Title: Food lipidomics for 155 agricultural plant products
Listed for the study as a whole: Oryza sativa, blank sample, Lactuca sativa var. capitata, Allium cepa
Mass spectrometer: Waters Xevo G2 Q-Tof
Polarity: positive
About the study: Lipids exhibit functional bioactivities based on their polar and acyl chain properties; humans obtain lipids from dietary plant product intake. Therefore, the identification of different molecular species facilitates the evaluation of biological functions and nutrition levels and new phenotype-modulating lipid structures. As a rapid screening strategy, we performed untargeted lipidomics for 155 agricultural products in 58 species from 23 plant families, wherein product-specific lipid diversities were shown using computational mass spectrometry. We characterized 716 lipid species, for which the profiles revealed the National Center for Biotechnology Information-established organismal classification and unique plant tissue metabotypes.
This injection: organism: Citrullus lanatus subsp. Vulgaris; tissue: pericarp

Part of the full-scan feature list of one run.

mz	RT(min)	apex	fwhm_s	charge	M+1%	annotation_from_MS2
191.074	1.31	1.8e3	6	-	-
209.081	1.33	3.3e3	6	1	14
318.301	1.52	1.8e3	5	-	-
383.279	1.56	1.4e3	5	-	-
301.216	1.66	1.5e3	4	1	19
459.380	1.76	2.4e3	4	-	-
174.129	1.81	3.0e3	4	-	-
504.322	1.84	1.4e4	4	1	33
487.296	1.84	6.8e3	4	1	24
545.349	1.84	2.9e3	3	-	-
546.364	1.85	2.4e3	4	1	36
344.315	1.93	2.6e3	4	1	18
349.273	1.94	2.8e3	5	-	-
496.338	1.95	3.3e3	5	1	31
353.268	2.01	3.6e4	4	1	25
261.222	2.01	1.2e4	4	1	18
375.251	2.01	1.2e4	4	1	24
370.295	2.01	8.8e3	4	-	-
335.256	2.01	3.3e3	4	1	36
243.211	2.01	2.6e3	4	1	16
285.224	2.12	1.8e3	6	-	-
190.959	2.12	1.5e3	4	-	-
358.368	2.15	2.8e4	4	1	28	C22H48NO2+
566.381	2.19	2.0e5	5	1	32
383.316	2.19	4.6e3	4	1	27
355.285	2.29	1.2e4	4	1	22
263.238	2.29	1.1e4	5	1	23
377.267	2.29	7.6e3	6	-	-
337.273	2.29	6.3e3	4	1	22
372.310	2.29	5.3e3	4	-	-
245.228	2.29	3.8e3	3	1	15
315.253	2.32	3.9e4	4	1	23
259.191	2.32	2.8e3	4	1	13
241.181	2.34	1.5e3	5	-	-
580.392	2.39	1.5e3	2	1	39
826.522	2.40	2.7e3	4	1	60
387.128	2.40	1.7e3	3	1	16
385.129	2.41	1.5e3	4	-	-
147.932	2.42	1.6e3	6	-	-
784.480	2.43	1.8e3	3	1	64
680.476	2.43	1.7e3	1	-	-
680.486	2.43	1.9e3	4	1	36
353.266	2.50	5.0e3	4	-	-
331.284	2.51	1.1e4	5	1	21
313.274	2.51	8.1e3	4	-	-
583.414	2.51	7.7e3	6	1	42
566.389	2.51	2.7e3	6	-	-
603.428	2.51	2.6e3	8	-	-
565.403	2.53	2.5e3	7	-	-
1158.658	2.55	1.5e3	3	-	-
600.415	2.57	5.7e4	9	-	-
601.420	2.57	3.7e4	9	1	31
678.472	2.57	1.5e3	7	1	47
599.408	2.60	1.6e3	6	-	-
828.533	2.63	3.0e3	4	1	46
357.300	2.63	2.8e3	4	1	30
786.492	2.64	2.1e3	4	-	-
282.220	2.68	7.0e3	3	1	21
601.421	2.73	3.2e4	4	1	35
228.195	2.73	1.9e3	3	-	-
804.537	2.79	5.3e3	5	1	51
762.487	2.80	7.0e3	2	1	44
762.490	2.80	5.1e3	3	1	60
284.294	2.82	3.3e3	3	1	18
822.567	2.84	1.9e3	2	-	-
584.424	2.86	1.5e3	2	-	-
284.295	2.89	2.7e3	2	1	17
584.417	2.89	2.5e3	4	1	53
583.412	2.89	1.7e3	3	-	-
433.797	2.90	3.0e3	5	-	-
441.796	2.90	1.5e3	3	2	56
848.579	2.90	9.1e3	3	1	54
806.533	2.91	7.0e3	3	1	37
807.527	2.91	4.3e3	2	1	27
434.299	2.91	1.7e3	5	-	-
310.310	2.92	2.7e3	4	-	-
818.547	2.93	1.7e3	2	1	72
818.557	2.93	2.3e3	3	1	54
427.355	2.95	1.9e3	3	-	-
776.508	2.96	2.0e3	4	-	-
829.513	2.96	1.8e3	2	-	-
812.549	2.96	1.5e3	4	-	-
824.551	2.96	5.9e3	4	1	50
359.316	2.97	5.0e3	3	1	19
381.296	2.97	2.5e3	3	-	-
341.305	2.97	2.4e3	3	1	21
829.502	2.98	2.4e3	3	-	-
813.519	2.98	2.4e3	3	1	58
808.553	2.98	2.1e3	4	-	-
773.527	2.98	1.5e3	3	1	67
773.517	2.98	1.8e3	3	1	54
806.541	2.98	1.8e3	2	-	-
611.466	2.99	2.0e3	3	1	39
590.443	2.99	2.8e3	3	1	38
349.274	2.99	1.5e3	3	-	-
595.395	3.00	2.5e3	2	-	-
573.409	3.00	1.6e3	3	-	-
429.373	3.02	2.7e3	4	1	40
600.417	3.05	2.5e4	5	-	-
601.422	3.05	1.6e4	4	1	29
